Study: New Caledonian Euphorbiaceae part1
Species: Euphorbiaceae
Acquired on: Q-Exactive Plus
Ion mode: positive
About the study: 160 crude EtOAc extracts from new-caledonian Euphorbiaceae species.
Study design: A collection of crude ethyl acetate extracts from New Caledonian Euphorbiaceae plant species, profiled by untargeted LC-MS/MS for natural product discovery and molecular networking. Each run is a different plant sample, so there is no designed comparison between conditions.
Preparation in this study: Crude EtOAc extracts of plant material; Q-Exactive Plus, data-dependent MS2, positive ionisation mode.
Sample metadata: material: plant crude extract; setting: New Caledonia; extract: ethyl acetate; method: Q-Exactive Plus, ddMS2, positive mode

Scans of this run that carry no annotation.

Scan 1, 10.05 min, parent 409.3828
strong (>30%): 81.070 95.086 109.102 121.102 123.117 135.117 137.132
medium (5-30%): 67.055 69.070 83.086 93.070 107.086 111.117 119.086 133.101 147.117 149.132 161.133 163.148 175.148 177.164 189.164 191.179 203.179 205.195 231.210 271.242 409.383

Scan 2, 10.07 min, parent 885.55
strong (>30%): 547.236 549.252 607.257 608.265
medium (5-30%): 69.071 81.071 475.210 476.217 477.230 487.216 501.234 503.253 519.247 521.252 531.240 533.220 534.227 535.235 546.230 548.240 575.233 579.266 593.239 606.248
weak (<5%): 83.086 97.102 489.229 529.224

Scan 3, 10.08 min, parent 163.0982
strong (>30%): 54.035 81.045 122.071 136.087 163.098
medium (5-30%): 80.037 95.061 97.076 113.964 121.064 121.076 123.079 135.104 140.082
weak (<5%): 56.050 68.050 82.049 82.053 83.061 107.086 109.076 120.056 123.067 131.974 135.080 137.090 146.071 149.120

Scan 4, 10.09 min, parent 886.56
strong (>30%): 475.211 503.246 531.240 547.234 548.240 549.250 559.234 591.261 608.262 609.270
medium (5-30%): 69.070 459.218 476.215 477.226 485.234 501.230 502.239 515.246 517.223 519.244 521.262 535.233 536.241 550.257 563.266 577.245 593.236 607.255

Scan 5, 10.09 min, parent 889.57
strong (>30%): 503.243 504.248 516.246 522.260 531.239 532.242 549.248 550.253 551.258 560.237 592.263 609.270 610.272
medium (5-30%): 475.209 476.214 477.219 478.228 486.239 505.256 515.245 521.249 533.246 536.238 559.232 561.240 591.259 593.268 611.276

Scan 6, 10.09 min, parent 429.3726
strong (>30%): 165.091
medium (5-30%): 57.071 71.086 85.102 95.086 149.096 163.112 164.083 166.094 175.112 177.091 191.106 205.122
weak (<5%): 69.070 81.070 83.086 109.101 137.096 139.075 173.095 173.132 177.126 187.112 201.127 219.138 233.153 311.294 415.148

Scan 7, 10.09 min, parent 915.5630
strong (>30%): 531.239 549.250 577.244 608.263 609.270 637.265
medium (5-30%): 69.070 459.216 475.212 476.219 503.252 532.245 533.257 535.234 536.239 547.233 548.241 550.253 559.233 578.249 591.261 592.267 607.255 610.273 638.269 855.689
weak (<5%): 95.086 477.224

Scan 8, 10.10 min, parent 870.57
strong (>30%): 533.255 592.269 593.276
medium (5-30%): 459.218 460.225 519.239
weak (<5%): 461.233 473.236 491.245 492.253 505.220 520.245 531.240 532.247 534.259 560.242 561.248 564.231 565.283 575.265 577.246 591.260

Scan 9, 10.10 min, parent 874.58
strong (>30%): 534.258 535.262 593.274 594.279 595.282
medium (5-30%): 460.222 461.227 462.234 533.255 536.265 592.269 596.285
weak (<5%): 63.885 459.218 463.241 492.251 493.255 494.260 506.220 519.233 520.241 521.247 522.250 562.249 566.280 578.251 579.250 597.286

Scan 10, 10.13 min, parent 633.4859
strong (>30%): 204.112 633.485
medium (5-30%): 147.042 205.116 367.188 451.357
weak (<5%): 67.055 69.071 81.070 95.086 107.086 119.085 135.059 135.118 216.952 377.252 386.102 506.651 621.689

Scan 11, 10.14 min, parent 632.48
strong (>30%): 204.112
medium (5-30%): 147.042 367.189 451.354
weak (<5%): 53.998 69.070 81.070 95.086 107.086 109.102 205.116 327.680 365.173 431.028

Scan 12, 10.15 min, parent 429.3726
strong (>30%): 165.091
medium (5-30%): 57.071 71.086 85.102 95.086 149.096 163.112 164.083 166.094 177.091 191.107 205.122 219.138
weak (<5%): 69.071 81.070 83.086 97.101 109.102 137.096 159.117 173.133 175.112 177.126 187.112 189.128 201.127 215.143 233.154

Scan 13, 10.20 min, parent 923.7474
strong (>30%): 923.747
medium (5-30%): 69.070 81.070 93.070 95.086 105.070 107.086 109.101 119.086 133.101 140.061 161.133 176.117 193.120 194.128 261.182 313.213 449.336 467.347 501.224 517.398 531.236 640.500 679.523 827.533 845.536 892.707 905.731

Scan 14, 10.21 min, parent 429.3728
strong (>30%): 165.091
medium (5-30%): 57.071 71.086 81.070 85.102 95.086 149.096 163.112 164.083 166.094 175.112 177.091 191.107 205.122
weak (<5%): 69.070 83.086 97.101 109.101 139.075 159.117 173.132 177.127 179.107 187.112 189.127 201.127 219.138 311.293

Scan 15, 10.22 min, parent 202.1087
strong (>30%): 161.082
medium (5-30%): 79.029 120.056 162.088 179.092 202.109
weak (<5%): 68.050 93.045 95.061 119.060 121.064 134.071 145.101 159.117 175.098

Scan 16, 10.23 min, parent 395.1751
strong (>30%): 98.097 311.117
medium (5-30%): 182.154 312.118
weak (<5%): 57.070 69.070 81.070 83.086 95.086 96.081 99.100 105.070 107.086 109.101 119.085 121.101 123.117 133.101 145.101 147.117 161.132 293.103 294.089 395.174

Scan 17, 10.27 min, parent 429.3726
strong (>30%): 165.091
medium (5-30%): 57.071 71.086 85.102 95.086 149.096 163.111 164.083 166.094 175.111 177.091 191.106 205.122 219.137
weak (<5%): 69.070 81.070 83.086 109.101 137.096 139.075 159.117 173.132 177.127 187.112 189.127 201.127 233.153 311.295

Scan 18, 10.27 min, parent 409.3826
strong (>30%): 81.070 95.086 109.101 123.117 137.132
medium (5-30%): 69.070 83.086 93.070 107.086 111.117 119.085 121.101 133.101 135.117 147.117 149.132 161.132 163.148 175.148 189.164 191.180 231.211 257.226 271.242
weak (<5%): 67.055 97.101 177.164 229.195

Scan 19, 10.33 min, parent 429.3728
strong (>30%): 165.091
medium (5-30%): 57.071 71.086 81.070 85.102 95.086 109.101 149.096 163.111 164.083 166.094 177.091 191.106 205.122 219.138
weak (<5%): 69.070 83.086 97.101 137.095 139.076 159.116 173.132 175.111 177.127 187.112 201.128 233.154 311.294

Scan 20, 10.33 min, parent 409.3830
strong (>30%): 81.070 95.086 109.101 121.101 123.117 137.132 149.132
medium (5-30%): 57.070 69.070 83.086 93.070 107.086 111.117 119.086 133.101 135.117 147.116 161.132 163.148 175.148 177.164 191.179 231.211 245.225 259.241 271.242 285.256 409.382

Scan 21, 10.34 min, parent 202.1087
strong (>30%): 161.082
medium (5-30%): 93.045 120.056 202.109
weak (<5%): 67.030 68.050 79.030 95.061 95.086 96.045 119.060 121.063 134.072 145.101 147.116 159.117 162.088 175.098 179.093

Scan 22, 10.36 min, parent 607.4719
strong (>30%): 589.461 607.472
medium (5-30%): 95.086 323.164 341.175 469.369 519.421 546.441 547.451 590.464
weak (<5%): 63.074 70.962 81.070 121.101 140.108 147.116 165.091 203.070 280.147 324.171 389.432 470.373 564.449

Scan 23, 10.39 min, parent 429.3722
strong (>30%): 165.091
medium (5-30%): 57.071 71.086 81.070 85.102 95.086 149.096 163.112 164.083 166.094 175.112 177.091 191.107 205.122 219.138
weak (<5%): 55.055 69.070 83.086 97.102 109.101 137.096 139.076 159.117 177.127 187.112 189.128 201.128 311.295

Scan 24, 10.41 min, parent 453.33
strong (>30%): 187.037 308.807 318.792 336.802
medium (5-30%): 208.882 226.893 280.868 285.815 287.831 291.805 309.814 325.810 326.818 363.788 381.801 453.329
weak (<5%): 69.070 95.085 201.864 290.797 298.823 307.803 313.806 319.797 325.776 330.814 343.820 354.812

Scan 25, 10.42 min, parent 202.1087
strong (>30%): 161.082
medium (5-30%): 120.056 162.087 179.093 202.109
weak (<5%): 68.050 79.029 93.045 95.061 119.060 121.064 134.071 145.101 159.117 175.097

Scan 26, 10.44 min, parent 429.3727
strong (>30%): 165.091
medium (5-30%): 57.071 71.086 81.070 85.102 95.086 149.096 163.112 164.083 166.094 177.091 191.106 205.122
weak (<5%): 55.055 69.070 83.086 97.102 109.101 139.075 159.117 173.132 175.112 187.112 189.127 201.127 219.138 233.153 311.296

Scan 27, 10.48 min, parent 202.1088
strong (>30%): 161.082
medium (5-30%): 93.045 120.056 202.109
weak (<5%): 68.050 79.029 95.061 102.092 107.086 108.056 114.957 119.060 121.063 134.071 145.101 147.116 159.117 162.088 175.098 179.093

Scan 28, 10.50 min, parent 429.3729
strong (>30%): 165.091
medium (5-30%): 57.071 71.086 81.070 85.102 95.086 149.096 163.112 164.083 166.094 175.111 177.091 191.106 205.122
weak (<5%): 69.070 83.086 97.101 109.101 137.096 139.076 159.117 173.132 187.111 201.126 215.142 219.138 233.153 311.294

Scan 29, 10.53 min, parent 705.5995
strong (>30%): 705.602
medium (5-30%): 63.925
weak (<5%): 63.922 79.107 81.071 95.086 202.066 231.009 466.876 548.996

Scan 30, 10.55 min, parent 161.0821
strong (>30%): 120.056 121.064 161.082
medium (5-30%): 68.050 79.030 80.037 93.045 95.061 96.045 105.070 119.061 119.086 134.071 138.066
weak (<5%): 54.034 66.034 67.030 69.045 81.045 81.071 92.050 107.061 108.055 111.056 111.968 133.064 133.101 135.066
